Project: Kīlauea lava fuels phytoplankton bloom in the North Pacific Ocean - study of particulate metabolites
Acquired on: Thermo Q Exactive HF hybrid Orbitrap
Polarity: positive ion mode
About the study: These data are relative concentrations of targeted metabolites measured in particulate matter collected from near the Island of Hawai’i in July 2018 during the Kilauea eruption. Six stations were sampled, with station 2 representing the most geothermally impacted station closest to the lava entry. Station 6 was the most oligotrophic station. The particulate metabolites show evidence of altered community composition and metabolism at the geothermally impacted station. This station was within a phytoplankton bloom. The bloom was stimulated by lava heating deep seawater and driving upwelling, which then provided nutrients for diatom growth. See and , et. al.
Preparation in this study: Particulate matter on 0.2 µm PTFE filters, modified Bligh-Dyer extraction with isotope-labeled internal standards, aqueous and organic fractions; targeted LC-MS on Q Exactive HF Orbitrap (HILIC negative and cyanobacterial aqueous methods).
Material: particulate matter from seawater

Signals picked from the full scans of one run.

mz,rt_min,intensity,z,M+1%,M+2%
112.051,0.73,1.6e6,-,-,-
490.652,0.73,1.3e6,-,-,-
488.655,0.73,1.1e6,-,-,-
292.785,0.74,1.8e6,1,12,73
280.838,0.74,1.2e6,-,-,-
290.788,0.74,1.2e6,-,-,-
144.102,0.74,6.2e7,1,8,-
245.113,0.74,6.1e6,1,11,-
333.129,0.74,1.3e6,1,15,-
164.921,0.75,6.8e6,-,-,-
222.879,0.75,2.0e6,-,-,-
147.047,0.75,1.2e6,-,-,-
146.117,0.75,2.9e7,1,7,-
347.145,0.75,4.9e6,1,15,-
215.016,0.76,1.3e6,-,-,-
187.108,0.76,1.1e6,-,-,-
118.123,0.76,6.2e6,1,6,-
289.139,0.76,3.9e6,1,12,-
141.006,0.76,2.9e6,1,4,37
159.017,0.76,2.7e6,-,-,-
182.033,0.76,2.4e6,1,11,44
206.139,0.76,1.2e6,-,-,-
246.097,0.77,4.8e6,1,10,-
268.079,0.77,2.4e6,-,-,-
152.071,0.78,1.6e6,-,-,-
145.108,0.78,1.4e6,-,-,-
158.118,0.78,1.2e6,-,-,-
166.084,0.78,1.1e6,-,-,-
155.081,0.78,6.9e6,1,8,-
151.061,0.78,2.1e6,-,-,-
135.003,0.78,1.3e6,-,-,-
169.072,0.78,1.1e6,-,-,-
138.055,0.79,1.9e7,1,8,-
201.123,0.80,3.0e6,1,9,-
95.050,0.81,2.0e6,-,-,-
124.041,0.81,1.6e6,-,-,-
161.063,0.81,1.5e6,-,-,-
130.050,0.81,3.3e6,1,5,-
129.052,0.81,2.1e6,1,4,7
329.134,0.81,1.7e6,1,15,-
204.123,0.81,1.3e6,1,10,-
192.159,0.82,1.2e7,1,9,-
142.939,0.83,2.3e6,-,-,-
95.050,0.83,2.2e6,-,-,-
170.118,0.84,1.7e6,1,9,-
172.133,0.85,2.5e6,1,10,-
146.092,0.87,1.2e6,-,-,-
246.097,0.87,6.4e6,1,11,-
268.079,0.87,1.2e6,1,9,-
160.133,0.88,7.2e7,1,9,-
112.051,0.88,7.8e6,1,4,-
190.144,0.88,2.1e6,1,10,-
193.089,0.88,1.9e7,1,8,4
303.155,0.88,1.2e7,1,14,-
166.086,0.88,7.1e6,1,9,-
133.099,0.88,6.0e6,1,6,-
204.123,0.88,4.3e6,1,8,-
131.070,0.88,4.2e6,-,-,-
95.050,0.88,2.9e6,-,-,-
332.075,0.88,2.4e6,1,11,-
307.083,0.88,1.8e6,2,19,-
124.039,0.89,1.6e7,1,6,-
158.118,0.89,2.4e6,-,-,-
132.102,0.89,2.3e7,1,6,2
158.154,0.89,1.7e7,1,10,-
329.134,0.89,7.0e6,1,15,-
130.050,0.89,6.2e6,1,5,-
139.050,0.89,5.2e6,1,5,2
189.076,0.89,2.1e6,-,-,-
348.070,0.89,1.4e6,-,-,-
202.180,0.90,6.4e8,1,12,1
136.062,0.90,3.2e7,1,6,-
439.330,0.90,1.6e7,1,23,34
102.092,0.90,6.8e6,1,5,-
203.178,0.90,2.6e6,1,11,12
214.064,0.90,2.0e6,-,-,-
100.025,0.90,1.6e6,-,-,-
141.000,0.91,1.3e6,-,-,-
233.149,0.91,1.1e6,-,-,-
152.057,0.92,7.8e7,1,6,-
173.078,0.92,2.7e7,1,6,1
174.039,0.92,9.2e6,1,6,-
325.088,0.92,1.8e6,1,13,-
168.123,0.92,1.4e6,1,6,-
153.054,0.92,1.3e6,-,-,-
260.160,0.92,1.2e6,1,14,-
169.036,0.92,6.6e6,1,5,-
151.096,0.92,5.0e6,1,6,-
113.035,0.92,1.2e6,-,-,-
285.144,0.93,4.4e6,1,13,-
208.100,0.94,1.5e6,1,8,-
416.178,0.95,2.2e6,1,17,-
414.162,0.95,1.5e6,1,18,-
238.093,0.95,1.2e6,1,8,-
171.149,0.96,7.1e6,1,9,-
317.134,0.96,2.0e6,1,12,-
180.102,0.97,1.1e7,1,11,-
203.139,0.97,1.8e6,1,10,-
182.081,0.98,1.0e7,1,9,-
136.076,0.98,3.1e6,1,7,-
165.055,0.98,2.2e6,1,10,-
123.044,0.98,1.3e6,1,7,-
185.165,0.98,2.2e6,1,11,-
156.138,0.99,2.3e6,1,8,-
357.166,0.99,2.6e7,1,17,2
169.085,1.01,1.1e6,2,16,-
121.040,1.02,9.8e6,1,7,-
139.050,1.02,6.0e6,1,6,-
260.113,1.02,2.8e6,1,12,-
246.206,1.03,5.0e6,1,12,-
268.104,1.03,4.8e7,1,11,1
136.062,1.03,5.6e6,1,5,-
269.088,1.03,2.1e6,1,11,-
130.086,1.03,1.8e6,1,6,-
291.070,1.03,1.4e6,1,11,-
222.116,1.04,4.6e6,1,10,5
158.118,1.04,3.7e6,1,8,-
153.041,1.05,1.4e6,1,5,-
217.105,1.06,2.3e7,1,9,1
195.123,1.06,1.0e7,1,8,1
240.181,1.06,2.6e6,1,10,-
144.138,1.07,1.2e6,1,8,-
137.046,1.07,3.5e7,1,5,-
168.052,1.07,6.2e6,1,5,-
159.028,1.07,1.8e6,1,7,-
182.104,1.07,1.1e6,1,8,-
157.084,1.08,1.6e6,1,6,-
246.206,1.09,5.2e6,1,14,-
284.099,1.10,1.5e6,1,11,-
152.057,1.10,1.3e6,1,6,-
164.057,1.10,6.9e6,1,6,-
174.136,1.12,3.8e6,1,8,-
128.131,1.12,2.1e6,1,8,-
166.086,1.13,1.8e7,1,10,-
120.081,1.13,1.4e7,1,9,-
103.055,1.13,1.4e6,1,7,-
113.964,1.15,2.8e6,-,-,-
285.144,1.16,1.3e7,1,15,1
136.062,1.17,5.0e6,1,6,-
252.109,1.18,1.3e7,1,11,-
203.139,1.18,1.1e6,1,10,-
216.196,1.19,1.4e7,1,13,1
95.050,1.21,2.7e6,-,-,-
137.046,1.23,7.0e6,1,6,-
259.202,1.23,1.8e6,1,13,-
261.145,1.27,1.1e6,1,11,-
194.118,1.28,2.7e6,1,11,-
239.149,1.31,5.3e6,1,11,1
261.131,1.31,2.6e6,1,10,-
256.175,1.31,1.8e6,1,10,-
284.207,1.31,1.5e6,1,12,-
100.076,1.32,3.0e6,1,5,-
152.057,1.34,5.3e6,1,5,-
268.104,1.34,1.7e6,1,10,-
127.050,1.38,1.5e6,1,7,3
208.133,1.39,1.9e6,1,12,-
302.196,1.44,2.9e6,1,16,-
118.065,1.56,2.2e6,-,-,-
199.988,1.59,1.1e6,-,-,-
182.985,1.61,1.4e6,-,-,-
114.092,1.62,4.0e7,1,0,-
115.095,1.62,2.7e6,1,3,-
300.202,1.63,3.2e6,1,13,2
283.175,1.63,1.9e6,1,14,-
302.196,1.70,2.4e7,1,16,1
120.024,1.70,1.1e6,-,-,-
134.073,1.85,2.0e6,1,9,-
133.076,1.85,2.7e8,1,9,-
118.065,1.85,2.0e6,-,-,-
111.117,1.85,1.4e6,1,8,-
158.961,1.86,1.8e6,-,-,-
98.512,1.86,1.2e6,-,-,-
120.024,1.89,1.1e6,-,-,-
191.089,1.94,1.4e6,1,7,-
208.116,1.94,1.4e6,1,9,6
188.071,1.95,1.7e6,1,11,-
205.097,1.95,1.6e6,1,13,-
120.024,1.96,1.1e6,-,-,-
202.180,1.98,1.3e6,1,12,-
149.023,2.06,1.7e6,1,8,-
344.228,2.10,2.8e6,1,15,2
120.024,2.14,1.1e6,-,-,-
227.175,2.20,3.2e6,1,12,-
120.024,2.23,1.1e6,-,-,-
120.024,2.31,1.1e6,-,-,-
148.106,2.37,1.6e7,1,1,1
165.132,2.37,2.8e6,1,4,-
149.109,2.37,1.8e6,1,1,-
147.100,2.38,1.2e6,-,-,-
120.024,2.50,1.1e6,-,-,-
120.024,2.61,1.1e6,-,-,-
221.074,2.67,1.9e6,1,11,4
213.033,2.73,1.5e6,1,8,4
120.024,2.79,1.1e6,-,-,-
388.254,2.80,1.5e6,1,16,2
213.033,2.85,2.4e6,1,8,4
163.133,2.98,3.6e6,1,9,1
185.115,2.98,1.3e6,1,8,-
316.212,3.10,7.7e6,1,17,1
214.089,3.30,3.4e7,1,11,5
199.988,3.55,1.1e6,-,-,-
209.074,3.61,1.2e6,1,11,5
217.107,3.75,1.2e6,1,11,-
199.988,3.80,1.1e6,-,-,-
199.988,3.87,1.1e6,-,-,-
179.064,3.89,3.3e6,1,10,4
179.064,3.98,4.6e6,1,10,4
199.988,3.98,1.1e6,-,-,-
199.988,4.03,1.1e6,-,-,-
199.988,4.11,1.1e6,-,-,-
199.988,4.16,1.1e6,-,-,-
199.988,4.21,1.2e6,-,-,-
199.988,4.23,1.1e6,-,-,-
199.988,4.24,1.1e6,-,-,-
383.153,4.26,4.5e6,1,14,3
133.076,4.28,1.5e6,1,8,-
344.207,4.31,2.8e6,1,19,1
299.149,4.32,2.6e6,1,15,-
199.988,4.32,1.1e6,-,-,-
210.087,4.34,6.9e6,1,9,-
199.988,4.37,1.1e6,-,-,-
155.552,4.39,1.6e6,2,16,-
149.071,4.39,2.5e7,1,9,-
221.074,4.50,1.3e6,1,11,4
199.988,4.54,1.2e6,-,-,-
118.065,4.74,3.8e6,-,-,-
199.988,4.79,1.2e6,-,-,-
165.048,4.83,1.1e7,1,8,4
391.011,4.83,4.9e6,1,16,47
181.043,4.83,8.5e6,1,8,4
327.073,4.83,2.7e6,1,15,8
267.996,4.83,2.1e6,1,10,43
199.988,4.83,1.2e6,-,-,-
143.040,4.85,2.2e6,-,-,-
199.988,4.86,1.2e6,-,-,-
171.149,4.93,1.2e6,1,9,-
267.996,4.95,2.3e6,1,10,44
165.048,4.96,1.3e7,1,8,5
181.043,4.96,7.9e6,1,8,4
391.011,4.96,5.9e6,1,17,48
327.073,4.96,2.9e6,1,16,8
199.988,5.11,1.1e6,-,-,-
205.079,5.11,2.0e7,1,12,5
205.079,5.22,2.9e7,1,12,5
164.040,5.22,1.3e6,1,8,5
199.988,5.25,1.1e6,-,-,-
199.988,5.44,1.1e6,-,-,-
199.988,5.77,1.2e6,-,-,-
327.080,5.90,1.2e6,1,18,5
453.344,5.98,2.1e6,1,27,3
348.210,6.13,1.3e6,1,19,5
97.992,6.18,4.0e6,-,-,-
348.210,6.22,1.4e6,1,19,4
200.147,6.50,1.4e6,-,-,-
154.990,6.59,4.7e6,-,-,-
167.013,6.90,8.6e6,-,-,-
196.170,7.52,2.0e6,1,12,-
246.243,7.53,2.4e6,-,-,-
198.185,7.67,1.7e6,1,14,-
188.062,7.76,6.1e6,2,17,-
118.065,7.76,5.2e6,1,8,-
208.575,7.77,1.9e6,2,18,-
342.121,7.94,1.7e6,1,13,5
226.180,7.96,3.6e6,1,13,1
244.191,7.96,2.9e6,1,12,-
194.118,8.17,1.4e6,-,-,-
145.035,8.28,2.5e6,-,-,-
182.136,8.32,1.2e6,-,-,-
102.034,8.95,2.3e7,-,-,-
274.274,9.07,6.5e7,1,17,1
111.039,9.07,5.3e6,-,-,-
180.044,9.09,2.6e6,-,-,-
208.039,9.10,3.2e6,1,8,1
230.248,9.10,2.6e6,1,14,1
393.286,9.14,1.3e6,1,22,-
376.259,9.14,1.2e6,1,24,2
290.269,9.25,1.2e6,1,17,-
102.536,9.29,2.1e6,-,-,-
139.018,9.37,1.1e7,-,-,-
415.211,9.59,2.0e6,1,27,3
432.238,9.59,1.3e6,1,26,4
269.211,10.12,7.6e6,1,18,1
155.107,10.12,2.6e6,1,9,-
223.206,10.12,2.1e6,1,15,-
251.201,10.12,1.3e6,1,17,-
302.305,10.15,2.6e6,1,19,1
173.030,10.18,1.3e6,1,6,-
325.237,10.22,2.2e6,1,19,2
277.180,10.25,1.3e6,1,18,-
110.020,10.31,7.0e6,-,-,-
123.049,10.48,1.7e6,-,-,-
313.143,10.96,2.8e6,1,22,2
149.023,10.96,1.6e6,1,9,-
122.547,11.03,1.5e7,-,-,-
270.279,11.71,1.3e6,1,17,2
425.287,11.91,1.2e6,1,25,3
198.011,12.25,2.2e6,-,-,-
338.342,13.10,1.1e6,1,23,3
537.536,14.43,1.7e6,1,37,7
118.065,14.64,4.2e6,-,-,-
565.567,14.80,1.4e6,1,39,8
663.454,14.91,1.5e6,1,42,11
94.046,15.09,1.1e6,1,3,-
144.982,17.95,2.1e7,-,-,-
146.980,17.95,9.6e6,-,-,-
